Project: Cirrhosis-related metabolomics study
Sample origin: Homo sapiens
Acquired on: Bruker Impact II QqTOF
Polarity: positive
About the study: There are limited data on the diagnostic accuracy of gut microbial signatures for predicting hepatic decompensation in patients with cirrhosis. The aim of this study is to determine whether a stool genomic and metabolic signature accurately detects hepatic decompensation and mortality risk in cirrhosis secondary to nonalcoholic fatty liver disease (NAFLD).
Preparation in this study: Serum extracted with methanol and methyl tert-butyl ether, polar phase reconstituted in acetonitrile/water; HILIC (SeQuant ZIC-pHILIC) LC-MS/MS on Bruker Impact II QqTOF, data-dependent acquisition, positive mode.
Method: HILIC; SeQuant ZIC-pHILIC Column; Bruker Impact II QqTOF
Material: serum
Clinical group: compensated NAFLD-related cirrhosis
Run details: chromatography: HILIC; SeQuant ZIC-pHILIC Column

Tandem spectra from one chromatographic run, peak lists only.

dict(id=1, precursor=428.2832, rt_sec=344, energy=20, mzs=[313.2797,393.2462,155.0149,314.2819,394.2509,239.2424,98.9878,173.0254,95.0890,85.1042,71.0888,311.2648,109.1054,83.0889,97.1040,391.2323], intensities=[100,83,50,18,16,11,11,10,9,8,8,7,7,5,4,4])

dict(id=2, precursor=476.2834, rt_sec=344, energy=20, mzs=[361.2806,287.2436,98.9877,173.0259,104.1101,269.2326,339.2958,155.0151,441.2489,337.2799,459.2613,203.1845,363.2948,288.2472,362.2849,81.0733,119.0887,121.1052,133.1054,189.1704,105.0736,289.2588,95.0890,443.2615,175.1542,259.2492,460.2630,181.0309], intensities=[100,92,55,53,41,35,34,31,31,28,27,25,25,23,22,18,18,17,16,15,13,13,13,13,12,11,11,11])

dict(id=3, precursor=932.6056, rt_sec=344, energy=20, mzs=[496.3479,497.3515,524.3806,522.3644,498.3525,525.3845], intensities=[100,34,20,14,5,5])

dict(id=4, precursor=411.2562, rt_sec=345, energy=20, mzs=[155.0157,313.2809,393.2466,98.9872,85.1045,314.2819], intensities=[100,94,55,38,28,21])

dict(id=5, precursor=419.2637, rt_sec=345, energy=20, mzs=[155.0157], intensities=[100])

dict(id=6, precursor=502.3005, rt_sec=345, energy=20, mzs=[499.3536,502.2999,104.1109,500.3589,361.2825,184.0780,98.9874,185.0826,173.0252,362.2835,186.0827,385.2819,484.2898,105.1141], intensities=[100,92,72,71,51,31,25,23,22,20,20,19,19,18])

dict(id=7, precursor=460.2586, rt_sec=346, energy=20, mzs=[287.2422,98.9873,361.2780,288.2452,269.2309], intensities=[100,46,44,43,42])

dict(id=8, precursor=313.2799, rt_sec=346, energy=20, mzs=[313.2806], intensities=[100])

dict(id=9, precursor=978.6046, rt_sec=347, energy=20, mzs=[496.3481,524.3788,497.3505,522.3635,975.6844,525.3818,523.3652,976.6832,544.3475,498.3545,520.3469], intensities=[100,46,31,24,10,9,8,7,6,5,5])

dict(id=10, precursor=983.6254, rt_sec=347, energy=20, mzs=[524.3790,522.3627,525.3815,496.3464,523.3648,497.3491,520.3548,526.3822,544.3466,546.3663,498.3539], intensities=[100,52,29,25,17,12,8,7,5,5,4])

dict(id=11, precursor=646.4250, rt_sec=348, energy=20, mzs=[399.3348,381.3235,417.3454,646.4293,89.0633,415.3313,644.3970,629.3896], intensities=[100,84,74,63,51,50,47,46])

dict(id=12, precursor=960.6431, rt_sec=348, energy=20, mzs=[496.3482,524.3787,497.3515,522.3668,525.3823,523.3690,498.3505], intensities=[100,78,29,28,24,14,7])

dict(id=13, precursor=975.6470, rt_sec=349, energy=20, mzs=[496.3477,497.3508,524.3802,522.3635,520.3486,525.3841,544.3481], intensities=[100,23,18,14,5,5,4])

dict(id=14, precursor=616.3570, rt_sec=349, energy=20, mzs=[616.3565,313.2831,341.3130,598.3433], intensities=[100,96,69,63])

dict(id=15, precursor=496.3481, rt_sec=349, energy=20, mzs=[184.0783,496.3487,104.1105,185.0816,478.3380], intensities=[100,69,52,5,4])

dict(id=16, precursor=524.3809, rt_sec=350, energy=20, mzs=[184.0781,524.3790,104.1104,522.3632,185.0815], intensities=[100,67,59,34,5])

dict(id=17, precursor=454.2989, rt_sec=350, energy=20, mzs=[155.0149,339.2957,337.2798,419.2624,313.2801,454.3007,417.2467,263.2431,98.9876,173.0259,421.2776,341.3115,338.2816,340.2981,95.0890,418.2515,265.2587,420.2660,314.2842,436.2904,81.0731,109.1053,245.2309,121.1057,83.0888,123.1212,97.1042,264.2465], intensities=[100,79,74,74,62,45,37,28,26,24,23,21,19,17,16,14,13,13,13,11,10,10,10,9,9,9,8,7])

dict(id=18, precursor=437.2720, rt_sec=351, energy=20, mzs=[155.0151,339.2946,337.2803,98.9879,266.2901,419.2616,265.2576,417.2501,173.0269,263.2421,95.0884,340.3006], intensities=[100,61,46,38,29,29,21,21,18,15,13,12])

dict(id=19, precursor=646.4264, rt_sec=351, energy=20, mzs=[399.3319,417.3433,646.4263,381.3201,629.4011,453.3669,575.3695,400.3372,415.3264,593.3785,418.3532,644.4037,611.3786,435.3578,382.3253,397.3162,630.4016], intensities=[100,79,65,60,40,34,30,30,24,23,22,22,22,20,17,16,16])

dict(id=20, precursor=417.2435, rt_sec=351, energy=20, mzs=[155.0154], intensities=[100])

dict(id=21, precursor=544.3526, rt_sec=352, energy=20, mzs=[544.3481,184.0785,104.1107,526.3372,105.1147,185.0821,86.0998], intensities=[100,59,58,4,3,3,3])

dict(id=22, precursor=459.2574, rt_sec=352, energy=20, mzs=[459.2566,287.2431,342.3138,155.0150,422.2801,173.0253,361.2803,98.9879,341.3152], intensities=[100,99,95,90,86,74,72,67,66])

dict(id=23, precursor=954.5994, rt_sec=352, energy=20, mzs=[496.3481,497.3516,522.3625,524.3802,520.3488,498.3557], intensities=[100,26,17,13,6,5])

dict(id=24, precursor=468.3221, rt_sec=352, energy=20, mzs=[468.3157,184.0780,104.1106,466.3385,450.3066,313.2784,86.0997,155.0154,185.0814,105.1142,412.2910,393.2484,451.3072], intensities=[100,68,62,7,5,5,5,4,3,3,3,3,3])

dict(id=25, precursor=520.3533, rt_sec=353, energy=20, mzs=[184.0783,104.1105,520.3479], intensities=[100,66,17])

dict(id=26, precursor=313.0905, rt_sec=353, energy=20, mzs=[208.0484,140.0206,166.0367,271.0797,313.0907,182.0321,130.0547,225.0738,295.0797,209.0505,108.0480,91.0567], intensities=[100,72,51,36,26,25,18,15,9,9,8,8])

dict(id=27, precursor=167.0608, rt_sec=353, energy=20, mzs=[167.0623,110.0393], intensities=[100,45])

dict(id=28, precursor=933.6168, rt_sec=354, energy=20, mzs=[496.3482,497.3509,524.3779,522.3631,525.3814,498.3529,523.3655], intensities=[100,31,22,13,6,5,5])

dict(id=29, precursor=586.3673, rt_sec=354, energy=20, mzs=[357.2857,566.3317,373.2812,104.1111,584.3481,355.2707,586.3629,568.3481,184.0786,567.3353,358.2875,570.3558,375.2979], intensities=[100,75,62,61,60,59,58,49,47,29,29,28,21])

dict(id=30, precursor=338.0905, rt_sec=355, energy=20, mzs=[184.0573,338.0877,186.0564,264.0155,282.0295,266.0136], intensities=[100,44,43,40,39,26])

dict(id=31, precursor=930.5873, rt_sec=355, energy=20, mzs=[496.3478,497.3507,524.3783,522.3621,498.3537], intensities=[100,27,14,10,4])

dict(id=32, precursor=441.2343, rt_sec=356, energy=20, mzs=[155.0156,98.9871,439.3090], intensities=[100,89,85])

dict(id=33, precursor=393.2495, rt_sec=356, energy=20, mzs=[155.0140,393.2445,239.2423,95.0892,71.0885,109.1061,98.9868,85.1034], intensities=[100,27,22,19,19,16,16,16])

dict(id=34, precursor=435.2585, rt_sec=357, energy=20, mzs=[155.0148,339.2951,337.2817,98.9881,419.2625,417.2478,263.2443,95.0893,266.2877,338.2844,265.2582,340.2998], intensities=[100,77,75,56,41,37,34,31,30,24,21,21])

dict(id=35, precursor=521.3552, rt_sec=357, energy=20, mzs=[184.0782,104.1105], intensities=[100,65])

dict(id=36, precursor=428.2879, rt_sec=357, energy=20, mzs=[313.2799,393.2470,155.0150,394.2497,314.2823,98.9878,71.0882,95.0891,239.2415,311.2641,109.1050,173.0257,391.2293,83.0891,85.1048,123.1204], intensities=[100,92,48,17,17,12,9,8,8,7,7,7,6,6,5,4])

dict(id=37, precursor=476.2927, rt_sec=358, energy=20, mzs=[287.2430,361.2809,173.0262,98.9877,441.2481,269.2318,459.2597,104.1107,363.2921,155.0157,203.1846,362.2838,95.0888,288.2449,189.1694,105.0736,133.1051,81.0729,175.1526,245.2328,339.2962,119.0899,443.2650,93.0739,184.0763,67.0574,161.1364,131.0908], intensities=[100,85,56,55,47,41,33,33,29,28,28,21,19,19,18,16,14,13,13,12,12,11,11,11,11,11,11,10])

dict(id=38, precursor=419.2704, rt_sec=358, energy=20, mzs=[155.0148], intensities=[100])

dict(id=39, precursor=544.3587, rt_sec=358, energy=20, mzs=[184.0784,104.1106,86.0994,526.3369,105.1146,185.0820], intensities=[100,89,7,6,6,5])

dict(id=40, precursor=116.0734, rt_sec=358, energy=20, mzs=[116.0741,98.0637], intensities=[100,84])

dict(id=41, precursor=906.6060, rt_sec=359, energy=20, mzs=[496.3480,497.3514,498.3547], intensities=[100,28,5])

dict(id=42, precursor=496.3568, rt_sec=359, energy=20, mzs=[184.0781,104.1104,185.0815,478.3366], intensities=[100,54,5,4])

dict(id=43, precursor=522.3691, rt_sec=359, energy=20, mzs=[184.0782,104.1105,522.3636,520.3478,185.0816], intensities=[100,59,35,7,5])

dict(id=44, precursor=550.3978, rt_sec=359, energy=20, mzs=[550.3946,184.0787,104.1103,548.3784,496.3495,547.3651], intensities=[100,100,92,83,43,17])

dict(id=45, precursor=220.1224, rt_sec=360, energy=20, mzs=[90.0590], intensities=[100])

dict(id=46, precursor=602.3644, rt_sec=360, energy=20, mzs=[341.3105,373.2793,355.2697,583.3342,342.3137,374.2835,391.2873,602.3604,356.2720,155.0160], intensities=[100,64,46,30,29,27,22,17,16,15])

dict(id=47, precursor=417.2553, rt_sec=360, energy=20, mzs=[155.0156], intensities=[100])

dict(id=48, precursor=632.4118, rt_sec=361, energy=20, mzs=[385.3158,403.3280,615.3840,439.3491,404.3337,616.3853,579.3648,386.3176], intensities=[100,52,41,35,32,29,29,26])

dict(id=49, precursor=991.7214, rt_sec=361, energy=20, mzs=[496.3482,989.6704,497.3513,599.4494,104.1106,184.0780,498.3500], intensities=[100,39,27,10,10,8,5])

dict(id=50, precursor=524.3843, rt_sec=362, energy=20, mzs=[184.0782,524.3793,104.1105,522.3636,185.0816], intensities=[100,71,63,33,5])

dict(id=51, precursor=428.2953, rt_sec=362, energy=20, mzs=[393.2469,313.2802,155.0150,314.2836,394.2501,98.9877,95.0892,173.0255,239.2429,71.0885,311.2632,85.1044,109.1049,81.0732,391.2317,83.0880,123.1213,315.2860], intensities=[100,98,54,26,18,16,13,10,9,9,8,8,6,6,5,5,4,4])
